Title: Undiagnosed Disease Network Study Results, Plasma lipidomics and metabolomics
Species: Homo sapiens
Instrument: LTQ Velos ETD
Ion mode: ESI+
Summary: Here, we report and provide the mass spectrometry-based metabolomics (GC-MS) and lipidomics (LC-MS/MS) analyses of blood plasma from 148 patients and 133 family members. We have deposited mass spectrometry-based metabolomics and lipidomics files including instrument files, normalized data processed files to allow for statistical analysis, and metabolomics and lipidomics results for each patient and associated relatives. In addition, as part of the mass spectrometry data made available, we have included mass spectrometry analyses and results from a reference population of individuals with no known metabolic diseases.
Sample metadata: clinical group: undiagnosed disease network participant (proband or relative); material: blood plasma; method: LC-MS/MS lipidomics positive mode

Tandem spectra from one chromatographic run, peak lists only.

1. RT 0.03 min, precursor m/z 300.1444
- 84.0439  5
- 106.0455  12
- 111.0261  5
- 138.1737  10
- 168.0116  22
- 215.0081  7
- 240.1007  8
- 241.1483  14
- 244.2352  5
- 247.2717  5
- 254.1830  13
- 259.1506  5
- 272.2398  4
- 282.1852  48
- 283.0996  100

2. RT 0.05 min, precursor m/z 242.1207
- 94.0102  14
- 110.1010  12
- 138.0007  9
- 142.1027  13
- 144.0175  6
- 179.1761  10
- 182.0850  84
- 183.1007  7
- 197.1099  17
- 198.2072  13
- 200.9807  72
- 206.1564  12
- 214.1032  6
- 222.2633  7
- 223.1966  51
- 224.1783  100
- 225.1270  40
- 233.1770  10

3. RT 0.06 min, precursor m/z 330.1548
- 145.0670  9
- 186.0150  41
- 186.9094  5
- 207.1488  100
- 214.1262  5
- 244.9104  5
- 251.9461  4
- 258.0585  15
- 268.2502  7
- 269.9786  6
- 272.2496  10
- 281.3435  4
- 312.2090  15
- 313.1811  24
- 320.7795  11

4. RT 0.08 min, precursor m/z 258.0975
- 98.1314  16
- 98.9799  11
- 143.1645  5
- 151.0101  4
- 152.1166  11
- 194.1162  7
- 197.8767  5
- 213.0481  18
- 214.2123  6
- 217.2525  13
- 222.1763  15
- 223.0707  13
- 240.0856  67
- 241.1261  100

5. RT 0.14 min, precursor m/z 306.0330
- 120.9821  13
- 138.9928  34
- 148.9884  10
- 226.8860  2
- 247.9792  1
- 265.9906  7
- 275.9861  2
- 288.0226  2
- 306.0329  100

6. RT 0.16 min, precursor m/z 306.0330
- 123.0218  14
- 126.9363  38
- 164.9070  12
- 195.0243  21
- 199.2381  12
- 201.1816  12
- 206.1130  19
- 208.2336  18
- 243.0077  31
- 247.1713  13
- 248.0446  13
- 260.2578  15
- 262.2499  19
- 278.7897  34
- 287.0215  19
- 288.1075  84
- 288.9707  100
- 296.9610  19

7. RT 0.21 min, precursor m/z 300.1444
- 93.1315  5
- 96.0623  17
- 97.0362  5
- 106.0009  10
- 138.9829  8
- 148.9343  8
- 153.1547  6
- 173.2033  11
- 186.1991  8
- 196.0361  11
- 224.9301  8
- 226.0277  9
- 228.8627  6
- 240.0773  6
- 258.7803  7
- 264.2325  8
- 282.2022  53
- 283.0760  100

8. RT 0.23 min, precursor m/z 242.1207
- 97.9792  10
- 107.0676  7
- 151.0222  8
- 154.9975  6
- 168.1689  15
- 182.0178  100
- 184.1329  10
- 196.0505  22
- 197.1723  6
- 198.1464  10
- 200.0804  22
- 201.0899  7
- 206.1086  5
- 213.2266  5
- 213.9985  10
- 223.2659  21
- 224.2094  90
- 225.2468  86

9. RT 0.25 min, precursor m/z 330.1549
- 145.0145  9
- 186.0717  27
- 207.0337  100
- 258.1047  6
- 272.1600  9
- 302.8735  5
- 312.1861  11
- 313.0342  6

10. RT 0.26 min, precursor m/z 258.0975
- 98.9484  22
- 141.1278  16
- 149.1239  8
- 155.0898  11
- 162.1854  12
- 170.1099  6
- 171.1839  5
- 174.1149  5
- 186.1048  7
- 197.9214  16
- 201.9489  5
- 213.9668  7
- 223.1040  14
- 230.0613  6
- 235.1089  8
- 239.0864  8
- 240.1841  46
- 241.1137  100

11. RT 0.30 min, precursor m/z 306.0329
- 120.9821  13
- 138.9928  35
- 148.9884  10
- 226.8859  2
- 247.9789  1
- 265.9905  8
- 275.9864  2
- 288.0224  2
- 306.0329  100

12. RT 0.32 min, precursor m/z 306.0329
- 120.9324  10
- 163.1700  15
- 167.1275  12
- 169.0780  17
- 187.2150  9
- 221.0101  32
- 225.9819  13
- 243.2455  33
- 248.1129  17
- 250.1706  11
- 262.1113  9
- 269.1689  18
- 270.0858  18
- 279.0168  40
- 280.0047  9
- 287.2025  11
- 288.2273  83
- 289.1184  100

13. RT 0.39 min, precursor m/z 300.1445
- 106.1105  6
- 114.0848  19
- 168.1636  9
- 180.9913  8
- 195.0278  12
- 205.2375  8
- 216.0780  8
- 239.9677  16
- 241.1689  32
- 242.1353  19
- 246.2081  8
- 258.0932  8
- 265.2269  37
- 266.1953  7
- 268.2233  9
- 280.9502  9
- 282.1767  82
- 283.2742  100

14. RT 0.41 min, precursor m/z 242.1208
- 126.9310  7
- 141.1552  10
- 144.0802  10
- 153.0135  5
- 154.1827  7
- 155.1707  6
- 161.9784  6
- 169.1212  6
- 182.0874  48
- 184.1809  15
- 196.1732  26
- 197.1471  10
- 201.0506  32
- 207.1958  5
- 213.9190  9
- 223.2692  6
- 224.2163  100
- 225.1329  41

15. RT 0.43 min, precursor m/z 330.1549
- 145.1217  8
- 186.1216  37
- 187.1508  4
- 207.1179  100
- 258.0353  8
- 272.2589  8
- 303.0017  5
- 312.2907  8
- 313.2558  13

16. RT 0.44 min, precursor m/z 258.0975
- 84.0939  5
- 98.9828  29
- 141.0566  5
- 168.1321  10
- 174.1177  6
- 184.1768  6
- 185.9822  10
- 198.2126  25
- 199.1456  8
- 212.1281  7
- 213.1671  6
- 216.1667  12
- 217.0345  27
- 240.1730  40
- 241.2094  100

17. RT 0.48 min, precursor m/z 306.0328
- 120.9821  14
- 138.9928  35
- 148.9884  10
- 226.8859  2
- 247.9791  2
- 265.9907  8
- 275.9861  2
- 288.0223  1
- 306.0329  100

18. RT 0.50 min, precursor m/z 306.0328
- 123.0614  15
- 170.1431  17
- 207.2108  10
- 220.0037  12
- 220.7968  29
- 223.1658  13
- 235.0683  10
- 243.1995  14
- 243.9527  10
- 246.2557  42
- 262.2368  22
- 263.1791  16
- 264.0275  10
- 270.1084  11
- 278.8398  100
- 288.1437  52
- 289.1372  93
- 290.3368  11

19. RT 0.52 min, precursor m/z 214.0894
- 83.0841  10
- 102.1163  14
- 107.0776  11
- 107.9876  9
- 136.9848  7
- 139.1602  13
- 157.8836  70
- 161.0464  27
- 168.1592  10
- 172.1312  24
- 173.9396  7
- 186.2126  8
- 196.1517  100
- 197.1485  29

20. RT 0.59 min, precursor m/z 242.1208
- 91.0652  7
- 106.1280  5
- 123.1297  11
- 142.0599  14
- 144.9542  5
- 152.1262  17
- 170.9165  19
- 178.1241  8
- 182.1205  52
- 184.1618  26
- 186.0995  13
- 197.1920  6
- 198.1003  6
- 206.0058  13
- 207.1716  26
- 215.2681  23
- 223.0433  10
- 224.2556  100

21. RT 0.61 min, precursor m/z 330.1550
- 124.1291  7
- 145.0762  14
- 185.9840  37
- 186.9912  6
- 207.0859  100
- 244.9926  6
- 258.1417  5
- 272.2031  7
- 303.0194  6
- 311.9984  17
- 313.0394  20

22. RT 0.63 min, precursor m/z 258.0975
- 106.0966  7
- 138.0190  21
- 155.1366  19
- 160.1061  8
- 163.0907  11
- 183.0512  12
- 198.0894  6
- 199.1750  6
- 210.1773  10
- 212.1512  15
- 213.1599  13
- 214.1970  7
- 223.0777  33
- 230.1041  8
- 231.1577  5
- 236.2712  11
- 239.9857  100
- 241.2283  72

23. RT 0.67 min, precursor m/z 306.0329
- 120.9821  13
- 138.9928  34
- 148.9884  10
- 226.8858  3
- 247.9787  1
- 265.9906  7
- 275.9858  2
- 288.0228  2
- 306.0329  100

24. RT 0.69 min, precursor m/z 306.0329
- 123.1581  8
- 169.1972  12
- 189.1188  11
- 191.2295  10
- 228.1225  10
- 242.9939  27
- 245.1250  37
- 248.0659  13
- 250.1904  12
- 259.2904  9
- 270.1655  12
- 271.0903  11
- 277.1404  8
- 278.2514  19
- 279.0719  35
- 287.2166  27
- 288.0178  79
- 289.1402  100

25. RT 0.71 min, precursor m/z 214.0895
- 111.0266  4
- 111.9916  4
- 133.0863  18
- 134.8327  4
- 138.0874  9
- 139.0023  17
- 155.0431  20
- 157.1733  5
- 158.0345  12
- 168.1500  7
- 169.1770  4
- 186.2014  10
- 196.2128  29
- 197.1479  100

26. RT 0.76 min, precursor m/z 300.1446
- 124.0537  16
- 127.1285  7
- 138.0767  8
- 166.0963  7
- 222.0036  4
- 222.8673  17
- 241.2912  9
- 258.8537  7
- 263.7653  10
- 265.1948  7
- 282.2794  59
- 283.0410  100

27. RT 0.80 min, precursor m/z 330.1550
- 85.0531  5
- 145.0409  5
- 184.1516  4
- 186.0748  37
- 207.0489  100
- 244.9106  4
- 258.1190  13
- 270.0657  10
- 272.1391  19
- 295.0973  6
- 302.7812  12
- 312.1749  25
- 313.1144  21

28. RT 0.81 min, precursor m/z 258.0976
- 99.1375  17
- 100.1041  8
- 131.1616  14
- 138.1736  14
- 152.1190  12
- 154.0208  13
- 157.0787  7
- 161.9378  10
- 167.0140  14
- 167.8597  15
- 199.1450  23
- 201.2526  32
- 228.1559  9
- 230.2296  28
- 230.9332  12
- 239.1966  11
- 240.2602  34
- 241.1248  100

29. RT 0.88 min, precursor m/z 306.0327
- 120.9821  13
- 138.9928  36
- 148.9884  10
- 226.8860  3
- 247.9791  1
- 265.9906  7
- 275.9864  2
- 288.0223  2
- 306.0329  100

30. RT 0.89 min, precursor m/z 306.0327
- 109.0817  15
- 121.0364  19
- 167.0537  16
- 169.1505  44
- 205.9761  18
- 207.1038  28
- 221.0324  34
- 225.2819  55
- 229.2659  32
- 243.2820  21
- 247.1828  22
- 250.1112  17
- 262.9551  15
- 264.2006  14
- 268.0837  19
- 276.0219  53
- 279.0148  100
- 289.3501  82

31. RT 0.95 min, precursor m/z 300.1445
- 113.9129  18
- 156.0746  4
- 176.0559  6
- 185.9045  7
- 194.1772  7
- 200.0616  22
- 242.1446  10
- 254.2254  20
- 265.1528  17
- 281.0270  8
- 282.2221  94
- 283.0950  100
- 283.8486  8
- 291.7552  6
- 298.3157  5

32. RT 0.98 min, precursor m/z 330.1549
- 145.0197  7
- 186.0322  31
- 207.0765  100
- 258.2106  7
- 272.0310  13
- 284.2541  7
- 302.8439  11
- 312.1424  9
- 313.0768  21

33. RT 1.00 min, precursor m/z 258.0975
- 71.0440  10
- 98.9826  5
- 111.1157  7
- 131.0275  12
- 138.1010  4
- 178.9377  4
- 180.1623  5
- 185.1065  10
- 186.0816  37
- 197.0198  5
- 214.9482  11
- 215.8847  10
- 223.1526  11
- 229.1685  8
- 230.0951  11
- 239.0979  18
- 240.2262  54
- 241.1823  100

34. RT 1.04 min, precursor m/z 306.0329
- 120.9821  13
- 138.9928  36
- 148.9884  10
- 226.8861  4
- 265.9906  8
- 275.9860  2
- 288.0223  2
- 306.0329  100

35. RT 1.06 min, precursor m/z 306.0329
- 138.1057  18
- 163.1930  15
- 200.8892  24
- 203.1207  17
- 208.0610  17
- 220.9061  25
- 235.2373  17
- 245.9816  17
- 260.1418  15
- 261.9893  35
- 264.1306  16
- 268.0631  14
- 269.1841  22
- 271.2144  44
- 278.9173  63
- 287.9709  100
- 288.9092  70
- 306.0287  23

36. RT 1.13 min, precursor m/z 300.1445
- 98.0908  6
- 106.0954  14
- 113.9128  13
- 142.9566  10
- 147.1226  8
- 167.0120  7
- 168.1377  12
- 179.0180  15
- 209.0624  9
- 223.1938  12
- 239.1430  10
- 239.9722  29
- 241.0363  13
- 241.9486  14
- 254.2194  21
- 256.0177  23
- 282.0761  67
- 283.1231  100

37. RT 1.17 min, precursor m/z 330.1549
- 145.0997  6
- 185.9894  22
- 207.0390  100
- 258.0554  7
- 271.1093  5
- 272.0165  8
- 302.8799  5
- 311.9997  14
- 313.0740  10

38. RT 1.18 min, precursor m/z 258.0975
- 98.9198  10
- 113.0692  10
- 168.0387  9
- 186.0180  4
- 210.1115  5
- 212.1075  25
- 212.9662  6
- 216.1362  8
- 217.0315  10
- 218.0822  5
- 223.1180  14
- 230.2822  5
- 231.2466  5
- 239.2352  24
- 240.1366  29
- 241.1334  100

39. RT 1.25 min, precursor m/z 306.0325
- 120.9822  12
- 138.9929  34
- 148.9885  10
- 226.8859  4
- 247.9790  1
- 265.9906  8
- 275.9861  2
- 288.0226  2
- 306.0330  100

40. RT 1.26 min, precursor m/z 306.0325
- 138.0107  25
- 169.1423  22
- 214.7613  22
- 219.8030  16
- 229.0930  19
- 234.0851  14
- 245.2610  24
- 247.2695  32
- 248.2324  23
- 264.0734  63
- 264.9362  36
- 270.2993  16
- 271.1389  37
- 274.1064  17
- 278.9552  63
- 287.1756  19
- 288.2389  100
- 289.0903  81

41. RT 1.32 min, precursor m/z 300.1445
- 96.0181  10
- 101.1168  7
- 106.0280  10
- 113.0367  5
- 138.0223  7
- 138.9920  11
- 164.9498  10
- 167.9312  19
- 212.0604  5
- 240.0472  17
- 241.0452  10
- 254.1932  15
- 264.0737  15
- 281.0353  6
- 282.2758  79
- 283.1241  42
- 290.8211  5
- 300.1406  100

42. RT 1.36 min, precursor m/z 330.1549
- 145.1505  13
- 186.0963  39
- 187.0802  5
- 207.0557  100
- 245.0348  8
- 255.2279  4
- 258.2264  6
- 270.1955  5
- 271.2131  4
- 272.3103  5
- 302.8230  6
- 311.3227  8
- 312.3006  7
- 313.1411  17
- 320.7531  6

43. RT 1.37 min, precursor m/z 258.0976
- 98.9624  8
- 129.0129  6
- 142.1223  6
- 151.1433  7
- 165.0101  4
- 168.0235  6
- 170.8032  10
- 184.0729  10
- 186.0301  22
- 200.1106  12
- 211.9147  6
- 213.9339  6
- 216.1413  14
- 216.9371  24
- 223.1798  12
- 230.2410  8
- 240.0791  35
- 241.1433  100

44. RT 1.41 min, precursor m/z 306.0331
- 120.9821  13
- 138.9928  34
- 148.9884  10
- 226.8859  4
- 265.9906  7
- 275.9866  2
- 288.0221  1
- 306.0328  100

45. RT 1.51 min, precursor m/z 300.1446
- 134.0906  7
- 164.8616  13
- 168.2200  12
- 177.0862  9
- 186.0090  5
- 210.1740  5
- 219.1861  5
- 222.1566  8
- 228.0714  7
- 240.8642  24
- 242.0794  7
- 258.2568  17
- 259.0401  16
- 265.2173  37
- 270.1258  8
- 271.2673  8
- 282.3216  100
- 283.2217  100

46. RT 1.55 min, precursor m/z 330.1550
- 145.0735  5
- 165.0122  6
- 169.0842  4
- 186.0509  20
- 207.0787  100
- 244.9752  4
- 253.1317  6
- 258.0997  6
- 268.2576  5
- 272.1814  8
- 302.8954  5
- 312.3062  8
- 313.2158  18

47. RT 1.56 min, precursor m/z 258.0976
- 99.1100  6
- 127.1667  6
- 128.0504  21
- 137.1761  5
- 139.1467  9
- 141.1582  4
- 183.9782  24
- 198.1688  5
- 220.8608  7
- 223.2697  12
- 239.1022  7
- 240.2268  76
- 241.2462  100

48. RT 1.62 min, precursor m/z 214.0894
- 89.8983  7
- 97.0337  28
- 99.0044  5
- 137.0964  5
- 138.1216  4
- 142.0514  9
- 155.0960  15
- 157.9756  15
- 169.9495  7
- 172.0297  44
- 173.0416  5
- 179.1930  15
- 196.0597  76
- 197.1495  100

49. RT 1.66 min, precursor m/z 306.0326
- 134.8433  8
- 178.0378  14
- 191.1797  9
- 195.9088  21
- 203.1513  8
- 204.2306  11
- 231.2144  12
- 243.0631  50
- 244.8009  8
- 248.1425  11
- 250.2534  14
- 260.2522  19
- 262.2001  17
- 270.1429  13
- 271.0997  18
- 279.0482  95
- 288.0913  47
- 289.0970  100

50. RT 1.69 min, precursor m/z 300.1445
- 127.8505  13
- 129.8647  9
- 151.1022  9
- 153.0052  13
- 163.0555  23
- 168.9795  9
- 178.0309  22
- 209.0322  19
- 210.2266  16
- 214.1665  10
- 215.0324  11
- 237.1760  11
- 241.1121  34
- 254.1933  37
- 256.2225  29
- 269.8405  39
- 273.2580  13
- 283.2107  100

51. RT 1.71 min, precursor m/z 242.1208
- 106.0472  6
- 154.0782  8
- 155.0929  6
- 168.9441  7
- 182.0228  88
- 183.0909  24
- 194.1905  8
- 199.1806  12
- 199.9666  42
- 201.0167  29
- 206.2219  28
- 214.1510  10
- 224.0007  100
- 225.1688  53

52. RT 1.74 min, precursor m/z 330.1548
- 165.0936  7
- 186.0718  33
- 207.0733  100
- 252.8907  5
- 258.0517  6
- 268.3066  7
- 272.1478  9
- 302.7762  8
- 312.1254  11
- 313.0996  13

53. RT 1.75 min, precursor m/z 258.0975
- 99.0538  8
- 102.0068  7
- 136.0540  6
- 155.0064  5
- 184.0962  6
- 199.1838  9
- 211.9887  5
- 213.1949  8
- 216.0259  11
- 223.0146  8
- 229.1742  6
- 239.9515  86
- 241.1885  100

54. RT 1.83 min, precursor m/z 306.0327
- 120.9820  13
- 138.9927  35
- 148.9883  10
- 226.8857  5
- 265.9905  7
- 275.9863  2
- 288.0223  2
- 306.0328  100

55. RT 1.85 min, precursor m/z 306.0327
- 101.1156  20
- 109.0101  17
- 178.1319  11
- 192.9471  12
- 205.0987  13
- 216.2399  14
- 222.1896  11
- 243.0017  17
- 243.9662  33
- 246.0714  12
- 248.2976  19
- 263.1884  11
- 270.0435  20
- 271.2085  18
- 278.3487  29
- 279.0755  82
- 288.2637  100
- 289.2253  74

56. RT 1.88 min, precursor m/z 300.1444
- 98.0849  13
- 127.0225  9
- 153.0172  4
- 175.1995  9
- 179.1823  8
- 221.1945  8
- 222.9052  11
- 240.1724  23
- 240.8817  18
- 254.1854  14
- 255.0722  6
- 256.0253  9
- 258.0963  9
- 264.1136  6
- 272.8404  5
- 282.1411  55
- 283.1338  100

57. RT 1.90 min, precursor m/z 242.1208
- 145.1631  9
- 153.0587  12
- 155.0205  17
- 160.0494  10
- 162.0986  14
- 166.1254  4
- 168.2101  7
- 170.1233  15
- 182.1811  42
- 183.2131  28
- 197.1711  6
- 200.9862  12
- 210.1426  20
- 213.2505  5
- 224.1334  100
- 224.9675  26

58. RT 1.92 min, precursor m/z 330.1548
- 124.0265  6
- 145.0819  11
- 165.0305  5
- 185.9459  36
- 207.1095  100
- 258.1230  10
- 272.2814  14
- 294.1545  6
- 295.0996  9
- 302.8641  5
- 312.1129  9
- 313.1488  15
- 321.0274  5
- 330.1591  26

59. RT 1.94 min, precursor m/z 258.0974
- 88.9135  6
- 98.8986  28
- 137.0379  8
- 152.9196  9
- 184.1640  6
- 194.1403  8
- 196.1586  16
- 198.1768  12
- 199.0100  6
- 212.0106  10
- 213.0214  12
- 215.1072  8
- 223.1425  48
- 225.1600  6
- 230.7939  19
- 232.8269  4
- 240.1445  66
- 241.1669  100

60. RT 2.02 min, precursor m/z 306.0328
- 120.9821  13
- 138.9928  35
- 148.9884  10
- 226.8857  4
- 247.9789  1
- 265.9906  7
- 275.9858  2
- 288.0223  2
- 306.0328  100

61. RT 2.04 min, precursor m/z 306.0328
- 108.9929  6
- 123.9933  8
- 138.9453  21
- 169.0115  17
- 175.0656  9
- 190.7943  27
- 208.2527  16
- 212.0858  8
- 229.1801  8
- 243.1162  30
- 245.9246  13
- 248.1694  10
- 263.7821  38
- 270.1668  8
- 278.8531  70
- 287.2974  19
- 288.0260  49
- 288.9215  100

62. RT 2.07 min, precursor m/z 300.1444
- 95.1051  13
- 109.1177  6
- 135.1734  8
- 162.0874  6
- 168.1013  16
- 173.0184  7
- 187.1750  8
- 213.1142  5
- 222.1585  7
- 238.1921  8
- 240.1451  22
- 242.1156  6
- 253.2763  6
- 259.0351  12
- 272.1414  12
- 274.0400  7
- 282.1601  100
- 283.2454  82

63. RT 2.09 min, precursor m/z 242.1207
- 80.0889  7
- 140.1850  7
- 146.0781  7
- 154.1405  6
- 182.1269  17
- 200.1134  5
- 201.0097  5
- 224.2178  100
- 225.0574  15

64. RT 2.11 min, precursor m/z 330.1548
- 145.0134  8
- 186.0060  45
- 207.0565  100
- 258.1169  4
- 270.1520  5
- 272.1767  13
- 286.1215  4
- 302.8447  6
- 312.2006  15
- 313.0135  19
- 320.9266  6

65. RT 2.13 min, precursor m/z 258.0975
- 98.9500  15
- 123.0348  11
- 128.0749  7
- 181.2263  9
- 186.0910  14
- 188.0860  9
- 190.1006  10
- 195.8893  9
- 197.0637  7
- 198.1291  11
- 212.2524  9
- 214.1798  7
- 222.0533  22
- 223.1991  17
- 230.2563  24
- 240.1171  80
- 241.0970  100
- 258.0940  7

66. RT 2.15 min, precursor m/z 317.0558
- 256.1237  7
- 271.0005  98
- 271.9866  10
- 289.0334  44
- 298.9524  100
- 300.0314  4

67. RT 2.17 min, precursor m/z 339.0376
- 279.0634  7
- 281.0952  100
- 293.1529  4
- 295.2069  6
- 303.3597  4
- 311.0193  77
- 321.2072  37

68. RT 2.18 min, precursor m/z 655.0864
- 281.1928  7
- 311.2268  5
- 339.0516  100
- 340.0826  5
- 526.1346  7
- 557.1193  10
- 597.5953  5
- 609.1011  29
- 610.0004  6
- 611.2015  10
- 623.1486  10
- 626.9780  4
- 636.5229  5
- 637.3262  13

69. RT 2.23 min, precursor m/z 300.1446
- 181.0445  7
- 212.1132  7
- 223.0862  4
- 228.1175  8
- 238.1596  7
- 242.0204  5
- 244.0578  6
- 254.0767  26
- 255.8883  33
- 264.0775  5
- 265.1026  8
- 272.1527  12
- 282.0730  100
- 283.0696  71
- 289.9709  5

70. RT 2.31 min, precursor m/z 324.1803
- 100.0666  18
- 128.0537  69
- 201.0783  18
- 219.1025  16
- 236.1388  16
- 240.1950  8
- 246.0539  35
- 273.1790  8
- 278.1961  10
- 279.0867  35
- 280.1608  15
- 282.3524  16
- 291.0910  13
- 292.1096  30
- 293.0773  100
- 305.2209  14
- 306.2000  95
- 307.3408  15

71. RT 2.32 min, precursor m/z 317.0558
- 162.1325  6
- 198.0708  4
- 242.1492  4
- 254.2829  10
- 256.2693  23
- 257.1418  17
- 271.1483  52
- 272.1507  6
- 273.2269  8
- 281.1674  8
- 282.1601  7
- 285.0612  6
- 289.1267  30
- 298.2947  11
- 299.1847  100
- 300.2454  6

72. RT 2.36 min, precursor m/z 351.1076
- 123.0816  7
- 164.2094  10
- 171.0596  17
- 183.1199  7
- 207.1197  6
- 210.1231  54
- 211.2275  100
- 219.0752  14
- 241.2472  6
- 274.1122  7
- 291.1349  7
- 293.0668  13
- 303.3489  7
- 307.2563  6
- 309.2097  15
- 315.1439  8
- 331.3864  8
- 333.2432  59

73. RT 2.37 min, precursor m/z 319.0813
- 164.1217  10
- 191.0616  17
- 241.1891  5
- 258.9330  13
- 261.0861  5
- 272.1472  6
- 273.2356  11
- 277.0031  7
- 300.1508  13
- 301.1325  39
- 302.0394  100

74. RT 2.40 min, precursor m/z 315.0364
- 187.0200  9
- 219.0997  7
- 235.1805  4
- 254.2664  15
- 269.2585  9
- 283.0415  100
- 287.2696  17
- 296.2938  6
- 297.1411  34
